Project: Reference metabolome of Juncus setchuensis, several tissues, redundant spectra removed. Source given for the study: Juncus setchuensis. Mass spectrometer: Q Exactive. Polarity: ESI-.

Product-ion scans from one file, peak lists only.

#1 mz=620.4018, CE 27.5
{61.988 -> 999 | 71.882 -> 14 | 78.959 -> 29 | 83.939 -> 15 | 221.058 -> 14 | 255.233 -> 15 | 290.095 -> 14 | 467.222 -> 21 | 503.147 -> 16 | 529.283 -> 21}

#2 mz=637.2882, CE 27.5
{71.014 -> 62 | 79.957 -> 56 | 80.965 -> 414 | 94.981 -> 99 | 152.985 -> 41 | 164.986 -> 97 | 225.008 -> 132 | 299.044 -> 105 | 555.285 -> 999 | 556.288 -> 117}

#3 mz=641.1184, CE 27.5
{79.957 -> 30 | 96.960 -> 999 | 191.056 -> 31}

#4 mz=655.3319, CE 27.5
{59.014 -> 999 | 61.988 -> 111 | 78.959 -> 15 | 141.017 -> 658 | 209.118 -> 29 | 275.062 -> 41 | 277.217 -> 25 | 391.196 -> 22 | 535.273 -> 36 | 595.294 -> 24}

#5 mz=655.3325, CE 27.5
{59.014 -> 999 | 61.988 -> 63 | 71.014 -> 26 | 141.017 -> 588 | 209.118 -> 27 | 275.063 -> 73 | 277.218 -> 33 | 317.071 -> 20 | 391.196 -> 51 | 535.277 -> 91}

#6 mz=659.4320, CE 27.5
{59.014 -> 999 | 61.988 -> 55 | 78.959 -> 40 | 152.996 -> 23 | 225.113 -> 13 | 279.234 -> 22}

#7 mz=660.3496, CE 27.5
{59.014 -> 999 | 61.988 -> 144 | 78.959 -> 27 | 80.965 -> 39 | 94.981 -> 12 | 141.017 -> 748 | 191.056 -> 15 | 279.234 -> 41 | 504.310 -> 30 | 578.273 -> 95}

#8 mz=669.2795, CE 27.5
{61.988 -> 93 | 78.959 -> 575 | 149.001 -> 336 | 194.989 -> 506 | 205.160 -> 195 | 277.217 -> 89 | 279.233 -> 98 | 401.156 -> 999 | 402.161 -> 94 | 669.279 -> 842}

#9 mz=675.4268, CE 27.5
{59.014 -> 999 | 78.959 -> 32 | 96.960 -> 10 | 152.996 -> 21 | 171.103 -> 10 | 277.217 -> 12 | 555.290 -> 20}

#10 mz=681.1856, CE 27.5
{79.957 -> 91 | 95.952 -> 132 | 96.960 -> 999 | 165.019 -> 197 | 179.035 -> 50 | 180.043 -> 128 | 195.066 -> 140 | 225.077 -> 47 | 275.023 -> 69 | 681.186 -> 359}

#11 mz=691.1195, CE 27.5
{79.957 -> 32 | 96.960 -> 999}

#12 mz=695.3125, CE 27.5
{59.014 -> 999 | 60.017 -> 11 | 78.959 -> 131 | 80.965 -> 12 | 96.960 -> 12 | 205.160 -> 12 | 695.311 -> 483}

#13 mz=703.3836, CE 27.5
{75.031 -> 389 | 91.019 -> 361 | 97.102 -> 363 | 152.996 -> 405 | 171.104 -> 828 | 209.119 -> 564 | 255.233 -> 999 | 277.218 -> 608 | 522.708 -> 373 | 548.962 -> 388}

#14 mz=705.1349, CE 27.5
{79.957 -> 35 | 96.960 -> 999 | 299.057 -> 11}

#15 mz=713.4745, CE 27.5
{459.070 -> 31 | 621.130 -> 20 | 677.499 -> 31 | 713.474 -> 999}

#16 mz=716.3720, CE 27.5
{59.014 -> 28 | 61.988 -> 999}

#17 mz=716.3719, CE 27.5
{61.988 -> 999}

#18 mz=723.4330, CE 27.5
{59.014 -> 71 | 71.014 -> 41 | 83.050 -> 47 | 209.118 -> 999 | 210.122 -> 62 | 227.129 -> 106 | 235.082 -> 44 | 253.093 -> 102 | 277.217 -> 919 | 278.221 -> 110}

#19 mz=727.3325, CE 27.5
{96.960 -> 37 | 191.056 -> 58 | 201.113 -> 260 | 209.118 -> 999 | 210.122 -> 43 | 227.129 -> 211 | 235.082 -> 55 | 253.093 -> 91 | 445.209 -> 118 | 727.334 -> 211}

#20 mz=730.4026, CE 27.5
{61.988 -> 999 | 80.965 -> 17 | 171.102 -> 10}

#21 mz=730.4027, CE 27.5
{61.988 -> 999 | 80.965 -> 13 | 171.103 -> 19}

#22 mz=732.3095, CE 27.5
{61.988 -> 999}

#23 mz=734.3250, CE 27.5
{61.988 -> 999}

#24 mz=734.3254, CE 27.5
{61.988 -> 999 | 96.960 -> 16 | 191.056 -> 17 | 209.118 -> 20}

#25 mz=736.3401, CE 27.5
{61.988 -> 999 | 96.960 -> 26 | 116.929 -> 16 | 191.056 -> 52}

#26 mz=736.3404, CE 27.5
{61.988 -> 999}

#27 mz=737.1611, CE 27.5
{78.959 -> 14 | 79.957 -> 39 | 96.960 -> 999}

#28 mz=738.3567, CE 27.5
{61.988 -> 999}

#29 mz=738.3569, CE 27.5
{59.014 -> 11 | 61.988 -> 999 | 209.119 -> 33 | 293.212 -> 18}

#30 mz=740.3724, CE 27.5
{59.014 -> 14 | 61.988 -> 999 | 209.118 -> 15 | 295.228 -> 13}

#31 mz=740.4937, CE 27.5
{61.988 -> 999 | 680.506 -> 21 | 740.493 -> 13}

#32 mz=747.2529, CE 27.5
{59.014 -> 999 | 473.185 -> 50 | 512.134 -> 110 | 526.150 -> 122 | 527.152 -> 50 | 614.202 -> 852 | 615.205 -> 245 | 646.191 -> 86 | 687.233 -> 57 | 747.252 -> 556}

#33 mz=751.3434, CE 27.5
{78.959 -> 12 | 79.957 -> 36 | 96.960 -> 999}

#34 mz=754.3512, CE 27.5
{61.988 -> 999 | 96.960 -> 38 | 191.056 -> 39 | 285.040 -> 12}

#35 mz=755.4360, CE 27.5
{61.988 -> 302 | 78.959 -> 180 | 152.996 -> 122 | 201.113 -> 263 | 209.118 -> 476 | 227.129 -> 118 | 253.093 -> 101 | 255.233 -> 999 | 277.217 -> 154 | 755.427 -> 305}

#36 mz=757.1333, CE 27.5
{79.957 -> 150 | 95.953 -> 46 | 96.960 -> 999 | 110.976 -> 41 | 191.056 -> 99 | 499.092 -> 78 | 514.116 -> 39 | 515.122 -> 60 | 677.176 -> 804 | 678.179 -> 164}

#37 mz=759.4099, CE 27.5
{61.988 -> 999 | 72.910 -> 142 | 78.959 -> 332 | 80.965 -> 742 | 112.121 -> 149 | 152.996 -> 154 | 158.126 -> 148 | 277.217 -> 170 | 279.233 -> 349 | 694.964 -> 177}

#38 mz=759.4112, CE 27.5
{61.988 -> 291 | 78.959 -> 195 | 80.965 -> 236 | 209.119 -> 999 | 227.128 -> 387 | 253.093 -> 205 | 277.217 -> 882 | 279.232 -> 267 | 666.556 -> 199 | 759.408 -> 553}

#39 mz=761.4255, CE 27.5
{61.988 -> 227 | 209.118 -> 668 | 210.121 -> 52 | 227.129 -> 147 | 235.081 -> 124 | 253.093 -> 100 | 255.233 -> 84 | 279.233 -> 999 | 280.236 -> 104 | 761.417 -> 244}

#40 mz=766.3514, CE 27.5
{61.988 -> 999}

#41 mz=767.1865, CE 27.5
{59.014 -> 208 | 79.957 -> 21 | 96.960 -> 667 | 97.066 -> 11 | 147.082 -> 13 | 191.056 -> 26 | 225.113 -> 210 | 226.117 -> 15 | 305.070 -> 999 | 306.073 -> 79}

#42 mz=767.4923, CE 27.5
{59.014 -> 10 | 60.993 -> 163 | 88.004 -> 13 | 88.988 -> 999 | 89.024 -> 36 | 191.057 -> 13}

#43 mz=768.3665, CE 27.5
{61.988 -> 999 | 96.960 -> 10}

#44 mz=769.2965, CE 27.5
{61.988 -> 12 | 79.957 -> 35 | 96.960 -> 999}

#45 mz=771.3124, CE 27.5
{78.959 -> 10 | 79.957 -> 37 | 96.960 -> 999}

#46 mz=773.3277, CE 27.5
{78.959 -> 10 | 79.957 -> 33 | 96.960 -> 999}

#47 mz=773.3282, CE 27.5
{78.959 -> 13 | 79.957 -> 38 | 96.960 -> 999}

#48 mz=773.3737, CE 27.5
{61.988 -> 70 | 71.014 -> 48 | 96.960 -> 267 | 191.056 -> 74 | 209.118 -> 999 | 210.121 -> 43 | 227.130 -> 217 | 445.209 -> 147 | 637.323 -> 52 | 773.379 -> 195}

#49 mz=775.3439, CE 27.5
{78.959 -> 13 | 79.957 -> 38 | 96.960 -> 999}

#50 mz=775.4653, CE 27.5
{79.957 -> 34 | 96.960 -> 999}

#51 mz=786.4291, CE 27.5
{61.988 -> 999 | 80.965 -> 35}

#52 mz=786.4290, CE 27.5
{61.988 -> 999 | 80.965 -> 15}

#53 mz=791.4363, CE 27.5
{61.988 -> 160 | 133.953 -> 107 | 209.118 -> 904 | 227.129 -> 103 | 229.133 -> 125 | 253.225 -> 117 | 277.218 -> 999 | 338.684 -> 102 | 414.262 -> 100 | 791.434 -> 160}

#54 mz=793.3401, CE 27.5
{59.014 -> 20 | 61.988 -> 21 | 73.030 -> 50 | 99.009 -> 16 | 99.926 -> 112 | 116.929 -> 999 | 116.973 -> 254 | 117.020 -> 81 | 117.929 -> 61 | 335.177 -> 23}

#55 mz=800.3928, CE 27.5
{61.988 -> 999 | 96.960 -> 28 | 191.056 -> 12}

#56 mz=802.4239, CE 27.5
{61.988 -> 999 | 80.965 -> 11}

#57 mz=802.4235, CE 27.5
{61.988 -> 999 | 80.965 -> 16}

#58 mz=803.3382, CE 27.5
{79.957 -> 38 | 96.960 -> 999}

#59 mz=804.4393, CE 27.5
{61.988 -> 999 | 80.965 -> 33}

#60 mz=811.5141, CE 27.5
{61.988 -> 999 | 124.961 -> 241 | 236.210 -> 274 | 499.566 -> 314 | 523.025 -> 318 | 561.003 -> 278}

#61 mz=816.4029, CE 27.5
{61.988 -> 999 | 80.965 -> 43}

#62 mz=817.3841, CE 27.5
{59.014 -> 999 | 61.988 -> 339 | 71.014 -> 31 | 80.965 -> 77 | 141.017 -> 550 | 277.217 -> 55 | 359.221 -> 41 | 397.135 -> 101 | 419.119 -> 28 | 437.130 -> 27}

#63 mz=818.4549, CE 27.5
{61.988 -> 999 | 80.965 -> 34}

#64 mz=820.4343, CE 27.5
{61.988 -> 999 | 80.965 -> 41 | 96.960 -> 11 | 293.212 -> 17 | 309.207 -> 14 | 731.369 -> 22 | 820.425 -> 20}

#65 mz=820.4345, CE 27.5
{61.988 -> 999 | 80.965 -> 26 | 247.095 -> 10 | 265.106 -> 10 | 731.372 -> 17}

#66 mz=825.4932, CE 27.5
{61.988 -> 468 | 78.959 -> 999 | 80.965 -> 483 | 164.035 -> 410 | 194.085 -> 435 | 248.072 -> 451 | 277.218 -> 458 | 595.337 -> 506 | 763.176 -> 547}

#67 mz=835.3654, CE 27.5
{79.957 -> 40 | 96.960 -> 999 | 209.119 -> 12}

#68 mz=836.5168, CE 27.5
{61.988 -> 999}

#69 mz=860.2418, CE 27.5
{61.988 -> 999 | 71.014 -> 21 | 115.004 -> 33 | 119.050 -> 38 | 145.030 -> 64 | 163.040 -> 30 | 226.064 -> 32 | 383.114 -> 16 | 555.151 -> 54 | 797.246 -> 48}

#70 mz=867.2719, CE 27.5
{93.035 -> 300 | 119.050 -> 272 | 135.045 -> 177 | 145.030 -> 125 | 161.025 -> 189 | 163.040 -> 309 | 173.046 -> 128 | 253.072 -> 176 | 399.109 -> 999 | 449.146 -> 131}

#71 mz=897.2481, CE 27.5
{173.046 -> 49 | 191.056 -> 275 | 284.033 -> 439 | 285.040 -> 999 | 286.044 -> 297 | 287.046 -> 123 | 447.094 -> 962 | 448.097 -> 406 | 449.099 -> 281 | 449.148 -> 52}

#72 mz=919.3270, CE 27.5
{96.960 -> 66 | 191.056 -> 45 | 239.119 -> 110 | 241.099 -> 712 | 256.122 -> 418 | 300.112 -> 98 | 315.135 -> 999 | 316.139 -> 71 | 559.194 -> 148 | 560.200 -> 60}

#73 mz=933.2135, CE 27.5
{79.957 -> 49 | 95.953 -> 77 | 96.960 -> 999 | 161.025 -> 92 | 176.048 -> 59 | 179.035 -> 170 | 194.059 -> 181 | 209.082 -> 123 | 485.113 -> 699 | 486.116 -> 67}

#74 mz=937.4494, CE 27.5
{79.957 -> 58 | 95.952 -> 80 | 96.960 -> 999 | 161.025 -> 96 | 176.048 -> 67 | 179.035 -> 176 | 194.059 -> 197 | 209.082 -> 139 | 485.113 -> 691 | 486.117 -> 65}

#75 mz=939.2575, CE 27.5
{133.030 -> 223 | 165.019 -> 27 | 199.040 -> 14 | 223.040 -> 18 | 256.038 -> 45 | 267.030 -> 30 | 283.025 -> 103 | 284.033 -> 135 | 299.056 -> 999 | 300.060 -> 62}

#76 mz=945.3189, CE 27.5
{85.030 -> 91 | 93.035 -> 50 | 127.040 -> 27 | 173.046 -> 27 | 191.056 -> 999 | 192.060 -> 27 | 353.140 -> 304 | 354.143 -> 28 | 399.109 -> 63 | 545.204 -> 126}

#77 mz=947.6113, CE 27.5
{78.959 -> 183 | 122.001 -> 10 | 140.012 -> 51 | 152.996 -> 14 | 196.038 -> 93 | 214.049 -> 21 | 255.233 -> 999 | 256.237 -> 59 | 452.278 -> 798 | 453.283 -> 64}

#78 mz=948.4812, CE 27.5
{71.014 -> 512 | 71.093 -> 568 | 96.960 -> 988 | 101.025 -> 402 | 201.113 -> 362 | 209.118 -> 861 | 210.122 -> 459 | 255.234 -> 405 | 277.218 -> 999 | 278.221 -> 543}

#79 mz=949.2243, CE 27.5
{79.957 -> 87 | 95.952 -> 121 | 96.960 -> 999 | 128.036 -> 187 | 136.017 -> 119 | 151.040 -> 85 | 199.109 -> 352 | 243.099 -> 163 | 663.176 -> 645 | 664.179 -> 73}

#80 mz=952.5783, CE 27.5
{78.959 -> 174 | 122.001 -> 11 | 140.012 -> 54 | 152.996 -> 12 | 196.038 -> 96 | 214.049 -> 16 | 241.217 -> 999 | 242.221 -> 56 | 438.263 -> 755 | 439.266 -> 55}

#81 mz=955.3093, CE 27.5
{73.030 -> 43 | 101.025 -> 33 | 191.056 -> 23 | 256.038 -> 29 | 284.033 -> 827 | 285.036 -> 49 | 299.056 -> 999 | 300.059 -> 60 | 607.167 -> 276 | 608.171 -> 30}

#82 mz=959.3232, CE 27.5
{79.957 -> 56 | 95.953 -> 73 | 96.960 -> 999 | 161.025 -> 92 | 176.048 -> 58 | 179.035 -> 166 | 194.059 -> 154 | 209.082 -> 108 | 485.113 -> 624 | 486.116 -> 52}

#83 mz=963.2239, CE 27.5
{95.952 -> 101 | 96.960 -> 999 | 161.025 -> 101 | 176.048 -> 82 | 179.035 -> 160 | 191.056 -> 120 | 194.059 -> 159 | 209.082 -> 131 | 515.123 -> 756 | 516.126 -> 89}

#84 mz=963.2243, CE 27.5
{79.957 -> 72 | 95.952 -> 86 | 96.960 -> 999 | 161.025 -> 104 | 176.048 -> 66 | 179.035 -> 188 | 194.059 -> 199 | 209.082 -> 140 | 515.123 -> 748 | 516.126 -> 74}

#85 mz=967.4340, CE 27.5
{96.960 -> 11 | 191.056 -> 13 | 206.074 -> 93 | 234.069 -> 80 | 247.076 -> 39 | 249.092 -> 999 | 250.096 -> 70 | 293.082 -> 508 | 294.086 -> 35}

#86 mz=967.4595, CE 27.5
{79.957 -> 86 | 95.952 -> 100 | 96.960 -> 999 | 161.025 -> 117 | 176.048 -> 78 | 179.035 -> 221 | 194.059 -> 211 | 209.082 -> 160 | 305.034 -> 64 | 515.123 -> 719}

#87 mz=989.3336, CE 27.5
{79.957 -> 83 | 95.952 -> 97 | 96.960 -> 999 | 161.025 -> 116 | 176.048 -> 84 | 179.035 -> 245 | 194.059 -> 242 | 209.082 -> 165 | 305.034 -> 74 | 515.123 -> 741}

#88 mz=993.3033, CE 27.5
{93.035 -> 134 | 151.004 -> 100 | 173.046 -> 82 | 191.056 -> 147 | 308.033 -> 82 | 337.072 -> 100 | 381.098 -> 348 | 449.146 -> 133 | 543.151 -> 999 | 544.155 -> 94}

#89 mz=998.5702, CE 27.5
{70.032 -> 999 | 94.865 -> 383 | 158.971 -> 307 | 185.816 -> 327 | 252.917 -> 373 | 299.833 -> 381 | 312.797 -> 321 | 372.395 -> 339 | 375.067 -> 400 | 779.904 -> 351}

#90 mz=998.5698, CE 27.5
{70.473 -> 999 | 71.267 -> 273 | 98.201 -> 373 | 277.215 -> 486 | 316.635 -> 261 | 402.519 -> 393}
